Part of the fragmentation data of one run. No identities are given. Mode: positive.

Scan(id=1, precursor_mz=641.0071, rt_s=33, masses=np.array([162.0620,187.0961,309.9469,328.0903,330.9427,340.2504,364.9364,368.0768,393.9651,397.9585,431.4852,433.9804,446.7686,461.9159,465.0725,496.9710,498.0003,499.7555,509.9718,541.9912,551.1847,558.5817,570.7640,595.0050,601.0267,602.0159,604.9775,622.0201,633.9778,641.0007]), heights=np.array([51,41,35,35,65,86,98,41,47,45,55,33,45,47,39,45,45,57,37,67,37,41,43,33,37,100,37,94,41,82]))

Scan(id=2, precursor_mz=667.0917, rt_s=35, masses=np.array([185.9784,243.9525,250.9665,265.0086,265.9355,283.9083,287.9599,291.9188,309.9555,330.0323,373.9805,393.8853,495.9976,519.1347,538.9693,540.0253,569.0923,607.9202,622.0297,623.0313,662.2186]), heights=np.array([5,10,6,6,6,7,9,7,11,7,7,7,7,6,6,5,10,6,100,10,7]))

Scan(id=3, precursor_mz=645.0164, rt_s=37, masses=np.array([153.0562,213.0498,232.9234,272.9164,294.8231,352.8875,380.4444,458.7137,461.2516,497.8616,525.0060,532.9367,542.9822,603.0186,623.0406,641.0419,642.1834,642.8525]), heights=np.array([72,60,40,44,48,40,50,42,50,56,38,60,60,36,52,100,32,92]))

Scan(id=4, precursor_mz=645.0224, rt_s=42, masses=np.array([329.9597,342.8788,349.0784,358.9802,363.9372,420.9023,426.0845,439.1048,461.0424,476.7791,521.9952,563.4717,598.4844,603.2729,612.0055,627.9987,641.4995,642.0021,645.0212]), heights=np.array([61,29,35,50,24,27,31,24,25,41,25,21,29,34,27,27,32,32,100]))

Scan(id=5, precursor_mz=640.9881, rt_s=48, masses=np.array([117.0278,176.1824,183.9593,301.0166,308.8985,314.9344,373.9620,378.1594,393.9781,439.6503,503.9792,516.0436,518.0070,539.0438,553.9282,562.0171,566.8116,568.5153,571.7896,582.0253,584.1284,591.9150,602.0248,617.9615,639.2823]), heights=np.array([51,70,70,47,56,72,72,72,42,77,40,67,42,56,74,47,44,47,70,51,67,100,51,49,56]))

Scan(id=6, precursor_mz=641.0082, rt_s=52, masses=np.array([125.9911,192.9075,246.9231,252.9267,373.9714,425.9281,430.0459,430.1738,430.4643,447.8395,459.9958,481.9893,485.3961,511.4391,518.0085,580.7655,597.9608,602.0338,624.0446,641.0006]), heights=np.array([36,54,32,41,28,29,35,29,55,38,46,28,35,36,26,32,23,35,30,100]))

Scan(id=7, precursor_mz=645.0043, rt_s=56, masses=np.array([139.0367,244.8768,397.9132,462.9721,476.8244,488.1712,509.9348,510.8978,514.2208,523.7817,561.4415,561.8969,579.1613,601.8610,602.0710,602.9514,603.0336,604.8682,623.4080,633.6174,641.0239,641.5010,645.0111]), heights=np.array([12,16,16,19,12,13,13,9,8,16,17,9,9,8,15,8,9,9,14,12,14,12,100]))

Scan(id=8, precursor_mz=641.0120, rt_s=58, masses=np.array([142.0754,214.9891,254.9284,268.9408,302.9246,364.9902,373.9573,410.9774,430.3363,452.7967,489.1624,552.6934,597.9629,599.3495,600.9816,601.0534,602.0131,622.0365,637.9713,641.0060]), heights=np.array([22,20,30,15,15,27,21,15,16,20,23,24,22,17,14,24,33,23,18,100]))

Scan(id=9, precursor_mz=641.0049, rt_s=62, masses=np.array([159.0355,185.9465,204.9739,315.0679,337.0660,344.7962,348.8295,392.1277,436.0209,438.9880,454.9824,455.0027,467.9609,479.9928,526.9532,534.7565,541.0717,541.4215,546.7650,557.3435,570.9373,582.0326,592.0059,602.0328,603.0559,638.2589,641.0129]), heights=np.array([30,18,50,24,23,16,19,27,27,23,17,20,24,13,17,19,18,17,20,14,15,30,17,100,17,21,76]))

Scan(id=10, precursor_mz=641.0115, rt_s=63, masses=np.array([224.8737,228.9017,235.1001,288.9302,288.9571,313.9378,331.9541,359.8002,389.1753,417.9897,452.8080,469.0822,469.7476,473.8862,484.0506,518.0103,531.4784,538.0240,561.5023,562.0100,602.0602,606.8467,620.9503]), heights=np.array([90,38,40,38,28,52,28,43,53,72,38,52,31,67,29,100,47,33,48,55,36,34,29]))

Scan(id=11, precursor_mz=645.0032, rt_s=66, masses=np.array([253.9529,280.9723,288.0081,293.8543,331.9630,418.1020,449.2077,481.1431,536.9442,567.0276,585.4412,585.8207,596.0162,602.0259,644.9985]), heights=np.array([45,45,36,66,34,34,32,42,51,40,100,49,36,57,91]))

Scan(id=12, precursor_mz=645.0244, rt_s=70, masses=np.array([253.1026,301.1016,318.9739,382.9525,393.9786,455.6931,468.2739,501.9083,502.8104,503.2898,540.0234,554.6472,558.8279,581.7592,592.8857,601.9803,602.0767,603.0090,604.0060,640.0207]), heights=np.array([41,82,72,100,44,51,74,41,46,46,85,41,62,49,51,56,51,54,46,87]))

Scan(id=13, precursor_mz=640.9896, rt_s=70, masses=np.array([212.9250,223.1773,241.9449,312.9574,325.0646,341.8193,373.1024,381.1185,446.9317,448.9126,468.7967,488.6816,505.9930,526.0646,536.8182,568.2051,578.7773,587.8337,596.8283,597.9046,602.0273,602.0704,603.0229,640.9950]), heights=np.array([23,12,18,19,15,18,15,12,24,15,14,21,19,17,29,17,21,14,18,17,38,13,28,100]))

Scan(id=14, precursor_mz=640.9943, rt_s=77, masses=np.array([125.9749,144.9832,205.9546,265.9432,287.9496,301.1125,316.8608,368.1899,415.9423,416.9116,446.8445,472.1227,495.8149,546.1390,562.0096,574.0211,590.8103,602.0217,604.0312,640.9915]), heights=np.array([30,38,26,38,22,22,20,32,31,30,26,32,43,18,30,22,19,52,25,100]))

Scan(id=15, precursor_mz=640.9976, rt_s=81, masses=np.array([84.0792,143.0119,189.9424,229.9206,240.9323,249.9776,316.9390,397.9660,411.7964,432.8874,433.0482,433.0964,476.8639,506.2270,510.2589,530.0870,540.0128,542.8830,561.9003,563.7546,565.4068,573.8240,597.9650,602.0200,617.9633,627.1278,640.9989]), heights=np.array([18,19,20,16,20,15,16,14,19,19,14,18,19,16,16,29,16,14,13,21,21,11,12,26,12,19,100]))

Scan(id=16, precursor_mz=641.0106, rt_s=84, masses=np.array([206.9678,287.9444,459.9925,460.8608,480.8344,515.9032,522.6592,524.8062,533.1119,546.0480,546.9636,555.8857,555.9587,595.0887,602.0378,604.0286,605.0962,608.9849,639.1932,641.0085]), heights=np.array([22,27,22,58,35,19,35,43,29,27,25,23,23,20,30,27,29,23,24,100]))

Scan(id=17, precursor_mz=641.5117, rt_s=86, masses=np.array([197.0190,227.9300,235.0305,363.3151,424.9246,487.2544,491.9308,522.0248,529.7545,562.0020,581.9634,602.0220,605.8307,641.5085]), heights=np.array([63,100,58,47,79,68,63,74,55,58,66,100,42,55]))

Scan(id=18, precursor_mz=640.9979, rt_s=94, masses=np.array([123.9933,251.0491,263.9711,320.9150,356.9440,358.8467,372.9355,402.9353,405.1399,455.9897,464.0255,514.9590,517.9986,544.6931,562.0317,582.0090,597.9721,602.0120,603.0184,603.0643,627.8204,641.0057]), heights=np.array([25,19,45,20,29,20,26,26,19,46,40,36,21,23,83,30,38,32,38,33,38,100]))

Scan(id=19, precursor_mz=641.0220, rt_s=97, masses=np.array([208.9108,220.9697,236.0410,268.9253,291.1131,332.9958,340.2244,362.8582,374.9704,381.1082,393.1125,415.9278,496.7679,502.9248,526.6930,527.9217,528.8251,539.9895,541.8417,553.1973,562.0051,587.3151,597.9786,602.0646,622.0281]), heights=np.array([76,71,89,53,51,47,47,58,40,58,40,100,40,51,44,51,42,47,62,47,40,40,36,49,93]))

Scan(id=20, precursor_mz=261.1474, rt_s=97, masses=np.array([86.0978,132.1085,170.9608,193.1153,212.9374,213.0173,231.0287,234.9369,236.2755,238.1121,249.0517,252.9552,259.1159]), heights=np.array([100,100,54,56,41,66,46,93,59,41,51,41,61]))

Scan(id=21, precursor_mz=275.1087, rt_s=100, masses=np.array([140.0725,144.0626,166.9788,171.1328,203.9379,217.1063,258.0425,259.1187,275.1124]), heights=np.array([9,8,7,6,9,10,11,11,100]))

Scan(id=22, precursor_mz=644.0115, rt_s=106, masses=np.array([203.0224,222.9848,245.9306,256.9933,287.9493,312.3010,330.0009,366.9276,398.0009,405.1110,453.9566,455.9814,460.9819,503.0167,523.9112,539.9910,541.9936,544.7570,555.5568,582.0230,586.9745,598.0806,602.0261,603.0118,641.0172,641.5026,641.5230,644.0098]), heights=np.array([4,5,3,7,5,4,5,5,3,4,5,4,4,6,4,10,5,4,7,11,5,6,8,7,16,4,5,100]))

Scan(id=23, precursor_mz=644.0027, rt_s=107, masses=np.array([101.0011,204.0898,212.9123,216.1049,228.8629,289.1399,317.0463,332.0150,358.1290,368.9548,395.7381,398.1314,416.8449,429.9924,435.9790,453.9718,455.9849,459.9866,512.7950,533.5583,562.0121,569.1946,577.9622,583.1656,590.2186,598.8669,601.8789,602.0095,602.9792,603.0286,605.0944,609.0357,640.9872,641.4902,641.9131,644.0121]), heights=np.array([3,4,4,4,5,3,4,3,3,3,3,4,4,3,3,3,4,4,3,3,3,4,3,3,3,4,6,9,3,3,3,3,10,4,5,100]))

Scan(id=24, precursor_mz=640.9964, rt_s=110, masses=np.array([186.9612,209.9509,246.9344,256.1112,275.0954,294.0983,308.9349,318.8423,321.1598,339.0512,341.1389,372.9444,397.1597,399.0635,406.0157,410.9023,417.8427,455.1758,456.8879,466.0289,466.0883,483.0528,518.0018,523.8494,544.7492,550.4118,567.8408,581.9145,582.0271,593.4512,602.0162,603.0134,630.6968,639.4800,640.9902]), heights=np.array([38,43,46,22,26,37,40,27,28,44,40,25,30,22,25,26,32,26,33,32,38,23,25,31,28,37,33,28,21,27,79,38,22,25,100]))

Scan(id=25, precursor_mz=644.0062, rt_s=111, masses=np.array([125.9938,244.9296,255.0995,329.0099,331.9620,423.9246,435.9725,477.1876,490.8392,513.0757,517.9889,519.0108,539.9949,540.1114,542.0006,559.0565,564.8795,571.0577,586.9757,599.3474,601.1495,602.0226,603.1933,608.1396,617.9715,619.3499,637.9783,639.9319,641.0001,641.4980,644.0111]), heights=np.array([3,4,3,3,2,4,3,3,4,3,7,2,4,2,5,3,4,2,2,2,3,9,4,2,3,5,6,3,11,8,100]))

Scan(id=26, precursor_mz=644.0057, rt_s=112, masses=np.array([248.9769,289.9405,345.9634,394.7730,422.7867,433.9290,452.1423,461.9279,469.7983,476.1337,477.8853,478.9582,493.1882,500.0036,504.4140,519.9480,519.9953,524.9232,525.9163,527.1177,529.0948,563.0139,582.0527,602.0220,602.1094,631.7365,641.0013,644.0056]), heights=np.array([6,5,5,4,4,3,6,6,4,5,4,4,6,3,4,4,4,3,7,6,4,5,4,20,6,8,16,100]))

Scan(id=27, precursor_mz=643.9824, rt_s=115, masses=np.array([177.0868,210.9181,221.0448,228.9116,230.9280,248.9129,266.9299,271.9275,279.1012,334.9428,353.9594,361.1230,365.9179,401.0965,401.9469,423.0820,428.9073,437.9836,438.0882,441.0298,443.0339,448.9882,454.0083,512.0709,512.3393,518.0052,527.2431,542.0169,545.1036,562.0110,582.0185,589.1207,602.0349,602.9979,641.0062,641.1688]), heights=np.array([15,15,27,15,11,15,14,17,17,15,15,26,12,17,23,14,13,15,16,25,11,17,13,17,16,19,17,21,14,26,19,18,23,15,100,23]))

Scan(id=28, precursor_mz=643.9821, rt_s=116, masses=np.array([130.0720,133.0632,198.9564,301.0535,371.9605,380.0809,387.0804,392.9848,439.9201,440.9696,441.3977,453.9766,455.0915,518.0082,542.0027,556.7806,561.9852,563.0250,577.1019,582.0173,585.0281,602.0150,603.9581,634.6948,635.9632,639.9680,641.0013,641.5093]), heights=np.array([35,28,25,31,27,17,20,19,27,25,23,17,23,46,49,24,22,20,19,34,26,67,27,23,35,18,100,32]))

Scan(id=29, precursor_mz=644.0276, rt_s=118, masses=np.array([83.0217,184.9614,236.9021,248.9152,265.9433,317.0614,327.0835,343.0595,377.0067,386.4568,413.2310,425.1282,447.1650,453.9234,454.1455,468.1424,478.9949,480.0556,506.8889,517.3077,522.0010,542.0096,545.0422,561.7466,563.3168,575.8903,577.0790,578.8235,601.9907,602.0253,603.0379,606.8855,622.0349,639.9664,640.9302,641.0138]), heights=np.array([25,23,33,19,25,20,20,20,16,31,27,17,26,35,19,24,23,25,20,17,22,21,25,27,27,32,28,19,36,62,17,40,20,38,19,100]))

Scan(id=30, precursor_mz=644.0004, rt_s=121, masses=np.array([182.9702,185.0071,191.1456,248.9815,290.9998,301.9489,327.1028,328.9977,330.0018,340.9701,353.9605,372.0557,403.1039,410.0179,418.9821,465.0352,487.1819,492.8518,496.0338,521.8542,522.8488,540.7938,547.1733,559.7719,566.0629,570.2540,602.0232,603.0354,606.1346,610.3182,617.9914,625.3710,635.9408,641.0091,641.5218,641.6550]), heights=np.array([28,21,17,14,17,14,18,25,29,29,18,21,13,20,20,21,26,24,21,16,17,17,14,14,15,21,35,28,30,15,18,16,26,100,31,17]))

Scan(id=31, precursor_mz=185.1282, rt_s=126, masses=np.array([98.0922,114.9575,117.9798,119.9721,121.0994,126.0910,126.9041,141.9619,145.9088,161.9649,163.1142,168.1000,177.9761,179.9480,179.9770,181.9500,183.1714,185.1263]), heights=np.array([6,5,7,7,9,37,5,9,7,13,9,12,7,7,5,12,7,100]))

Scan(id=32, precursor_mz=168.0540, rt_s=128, masses=np.array([84.9592,102.9698,108.0552,124.0789,125.9873,126.0411,126.9702,140.0497,143.9858,144.9527,145.0170,146.0412,149.9769,155.0460,165.0180,168.0538]), heights=np.array([24,7,5,6,6,7,6,7,4,8,5,10,6,6,6,100]))

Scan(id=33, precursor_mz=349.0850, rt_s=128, masses=np.array([115.0049,125.0894,151.1078,163.0300,165.1565,177.0410,187.0280,187.0556,189.0420,201.0442,203.9630,205.0205,205.9859,212.9144,221.0622,227.0881,263.0473,269.1150,285.2529,287.0871,291.0737,292.0775,299.0429,304.0127,308.8278,331.0243,347.1141,347.1702,349.0848]), heights=np.array([8,7,6,6,5,11,9,6,9,5,7,7,7,7,20,6,7,4,7,7,13,6,5,5,5,6,5,5,100]))

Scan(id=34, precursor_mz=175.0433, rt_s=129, masses=np.array([74.9750,100.9896,111.0204,115.0033,126.0419,146.0458,151.9371,155.0242,155.0471,156.0543,163.0311,169.9450,175.0446]), heights=np.array([4,3,6,4,5,22,6,8,20,5,4,6,100]))

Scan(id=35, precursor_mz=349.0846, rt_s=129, masses=np.array([115.0048,122.1046,143.9689,151.0255,159.0358,163.0289,195.0518,204.9103,207.0504,213.0419,219.0470,221.0698,222.0772,240.0869,246.0767,252.9838,256.1210,265.0534,269.0742,276.9831,285.9386,288.9769,291.0739,292.0904,293.0578,296.0109,297.0265,301.9788,305.0911,307.9796,318.0907,327.0653,345.0054,347.1709,347.2320,349.0811]), heights=np.array([7,12,7,6,7,10,8,8,7,6,9,9,9,7,8,9,6,16,7,7,8,10,31,9,11,6,6,7,8,7,8,11,8,22,6,100]))

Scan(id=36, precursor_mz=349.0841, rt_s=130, masses=np.array([115.0037,119.0027,136.9315,149.1360,159.0324,173.1356,177.0492,184.0175,195.0390,196.9075,202.0685,203.1168,231.8614,233.8852,235.9987,239.0819,247.0838,254.9263,277.0800,283.9588,291.0746,292.9235,324.9906,329.9900,347.0182,347.1616,349.0817]), heights=np.array([10,10,8,6,12,7,8,7,4,5,7,4,7,5,8,6,5,5,5,6,8,5,5,4,5,6,100]))

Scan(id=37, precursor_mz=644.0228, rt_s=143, masses=np.array([109.0668,148.9243,188.9528,247.9685,279.0801,299.1751,303.0753,310.0051,314.9297,325.1321,334.1530,338.0163,359.1681,370.9393,436.0035,441.4312,476.2052,477.8857,482.3322,483.0779,503.5498,504.7155,505.1959,521.0297,540.0624,561.2451,561.4194,565.5655,591.3616,602.0243,607.9279,608.2321,623.0745,641.0049,641.5116,642.2627]), heights=np.array([26,20,24,14,27,18,21,17,16,14,24,21,17,24,29,19,28,17,18,18,18,22,23,20,16,24,25,17,17,37,19,25,17,100,20,22]))

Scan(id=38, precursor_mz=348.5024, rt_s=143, masses=np.array([188.0742,197.1074,199.1666,201.0725,206.0156,210.0497,212.9200,227.9290,242.1750,247.9053,268.8968,272.9227,311.0765,323.0617,331.1276,332.1068]), heights=np.array([84,62,100,91,84,72,69,75,91,56,53,84,78,62,78,75]))

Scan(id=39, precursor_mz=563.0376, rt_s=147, masses=np.array([105.0685,130.9981,163.0891,218.0845,241.0843,277.6976,288.8161,291.1826,292.9544,293.0122,294.0232,295.0069,295.1577,311.0222,344.9520,359.0765,363.0129,364.1615,393.1982,393.7333,401.9801,526.2142,533.7518]), heights=np.array([2,3,2,3,2,3,3,2,3,100,13,13,2,7,2,3,3,2,2,3,2,2,2]))

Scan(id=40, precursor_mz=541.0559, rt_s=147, masses=np.array([108.0421,156.0110,271.0314,272.0341,273.0280,407.2052,538.2672,539.2599]), heights=np.array([2,50,100,12,4,3,2,2]))

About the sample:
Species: Homo sapiens
Acquired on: maXis impact HD
Study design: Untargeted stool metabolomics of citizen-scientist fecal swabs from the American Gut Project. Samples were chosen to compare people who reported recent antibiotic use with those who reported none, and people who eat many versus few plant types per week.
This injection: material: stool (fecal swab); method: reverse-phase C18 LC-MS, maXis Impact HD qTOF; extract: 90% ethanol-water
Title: American Gut Phase 1 - Metabolomics
Repository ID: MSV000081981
